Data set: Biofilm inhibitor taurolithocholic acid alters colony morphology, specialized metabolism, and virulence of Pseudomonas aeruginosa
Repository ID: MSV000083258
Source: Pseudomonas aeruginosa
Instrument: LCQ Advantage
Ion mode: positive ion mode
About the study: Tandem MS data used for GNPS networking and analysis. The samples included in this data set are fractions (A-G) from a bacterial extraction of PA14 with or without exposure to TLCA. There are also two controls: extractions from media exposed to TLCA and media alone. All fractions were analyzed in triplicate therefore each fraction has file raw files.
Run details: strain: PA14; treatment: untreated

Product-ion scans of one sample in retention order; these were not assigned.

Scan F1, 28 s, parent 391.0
mz,intensity
112.8,11
148.9,100
150.5,3
166.6,70
250.9,9
260.3,22
279.0,30

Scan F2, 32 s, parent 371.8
mz,intensity
258.8,2
267.0,4
284.6,12
285.8,4
354.8,100
355.8,19

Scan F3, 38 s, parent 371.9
mz,intensity
259.7,4
267.8,5
284.8,17
354.8,100
355.9,58

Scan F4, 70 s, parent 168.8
mz,intensity
94.8,33
106.2,7
109.0,4
112.2,4
122.6,12
136.5,16
150.0,6
150.8,100

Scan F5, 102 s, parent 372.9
mz,intensity
284.7,10
285.7,10
287.0,6
355.1,25
355.8,100
356.9,86

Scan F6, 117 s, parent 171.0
mz,intensity
80.7,21
82.7,12
93.2,41
114.8,5
124.7,43
125.9,38
128.8,18
142.8,62
151.8,34
152.8,100

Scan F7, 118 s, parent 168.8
mz,intensity
80.9,17
106.8,48
108.6,2
122.3,6
133.1,6
140.9,11
150.0,4
150.7,100

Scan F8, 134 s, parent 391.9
mz,intensity
112.4,3
146.5,3
149.0,100
166.7,39
167.7,6
250.9,4
260.4,15
261.5,8
278.6,39
279.7,21
353.6,5
354.9,4
360.3,2
363.3,4

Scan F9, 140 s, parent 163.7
mz,intensity
100.7,29
104.0,14
104.8,24
106.7,19
117.4,18
119.4,15
131.6,43
133.7,40
135.0,13
144.8,50
146.6,32
148.3,37
149.6,100
163.7,15

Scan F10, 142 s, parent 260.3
mz,intensity
105.1,18
114.6,4
147.8,7
158.4,4
197.9,7
215.1,11
225.0,7
227.5,12
232.0,6
242.1,6
242.9,16
245.6,29
246.5,4
260.1,100

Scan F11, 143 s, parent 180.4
mz,intensity
104.8,17
105.8,3
108.9,4
120.1,7
122.9,16
134.1,5
144.8,3
152.7,4
162.1,9
162.8,100
166.6,2

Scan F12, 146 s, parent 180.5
mz,intensity
81.0,4
96.3,4
97.5,3
111.0,2
122.7,13
138.9,2
144.7,3
148.8,4
161.1,2
161.9,4
162.7,100
165.6,4
166.5,6

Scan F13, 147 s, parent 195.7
mz,intensity
89.0,4
106.6,3
148.3,7
150.9,3
159.7,2
162.7,19
163.7,100
176.6,12
177.8,18
178.7,15
180.2,7
180.9,23
181.6,7
192.6,8

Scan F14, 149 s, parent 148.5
mz,intensity
80.6,32
106.7,10
115.6,8
116.6,87
130.6,65
133.9,38
134.6,100
148.6,28

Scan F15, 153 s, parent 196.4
mz,intensity
132.3,3
163.7,100
177.8,2
178.7,14
180.7,9
181.5,53

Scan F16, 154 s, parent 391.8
mz,intensity
149.0,100
150.0,7
166.7,37
167.8,6
259.5,3
260.4,10
278.7,58
279.6,12
289.8,4
292.7,4
325.6,4
336.1,5
373.8,10
377.3,10

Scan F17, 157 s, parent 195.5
mz,intensity
88.7,66
118.9,11
121.0,10
132.9,66
138.8,21
148.5,37
162.6,78
163.6,16
176.9,100
177.8,5
178.8,40
179.7,13
180.5,45
181.7,72

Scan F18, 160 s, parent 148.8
mz,intensity
105.1,8
116.7,100
121.0,8
130.4,29
134.5,77

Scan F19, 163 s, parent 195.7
mz,intensity
133.1,5
148.8,5
150.8,8
159.1,5
160.6,5
162.4,4
163.0,18
163.7,82
175.6,6
176.9,21
178.7,14
181.4,100
185.4,8
195.7,13

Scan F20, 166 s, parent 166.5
mz,intensity
104.6,12
119.3,18
119.9,14
123.0,5
132.7,5
133.8,14
134.7,12
137.7,3
148.2,20
148.8,100
149.9,10
151.6,32
152.6,28
166.4,6

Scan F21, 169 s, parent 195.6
mz,intensity
88.8,12
107.8,11
109.9,8
132.7,5
138.8,14
159.3,16
162.7,56
163.6,100
174.9,10
176.6,24
178.7,18
180.8,33
181.6,65
192.6,8

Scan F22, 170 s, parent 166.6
mz,intensity
78.9,6
93.0,9
104.9,28
111.0,13
119.8,25
130.8,6
133.6,13
134.8,17
138.1,5
148.7,95
152.6,100

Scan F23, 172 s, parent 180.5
mz,intensity
82.8,4
104.9,12
105.9,7
119.8,3
122.9,21
133.8,4
135.3,6
138.7,4
144.7,3
148.8,10
162.7,100
163.6,9
166.4,7
169.4,3

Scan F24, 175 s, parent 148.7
mz,intensity
72.7,6
85.0,5
86.3,6
102.6,7
116.7,92
120.9,20
129.9,26
130.6,83
134.6,100
138.5,11
149.0,3

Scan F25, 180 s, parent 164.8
mz,intensity
88.7,7
104.8,29
106.7,23
116.9,7
119.5,8
131.8,22
132.7,60
133.7,89
136.4,18
147.3,12
147.9,20
149.6,100
150.5,96
164.9,36

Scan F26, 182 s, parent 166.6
mz,intensity
92.9,3
104.8,72
106.9,4
120.0,21
121.2,3
123.9,6
130.6,3
134.7,23
138.2,4
138.9,5
148.6,100
152.6,49
166.7,10

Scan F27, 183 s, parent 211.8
mz,intensity
126.9,10
140.7,10
148.9,100
153.0,3
166.9,3
173.7,11
179.9,5
183.0,6
193.0,62
193.6,4
194.7,32
196.6,4
197.5,3
208.6,4

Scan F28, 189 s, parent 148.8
mz,intensity
78.6,9
102.6,20
104.8,6
107.0,3
115.9,20
116.7,100
120.7,19
130.9,10
134.4,74
146.7,25
148.9,6

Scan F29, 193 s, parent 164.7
mz,intensity
104.8,4
107.8,5
117.6,11
118.6,8
119.6,26
120.7,3
131.4,27
132.7,46
133.5,63
135.5,10
146.5,10
149.6,100
150.5,75
164.6,7

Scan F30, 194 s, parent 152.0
mz,intensity
44.7,19
73.0,19
88.8,44
92.9,8
95.0,4
108.9,17
123.0,16
132.8,31
134.1,5
134.7,100
137.3,6
138.2,6
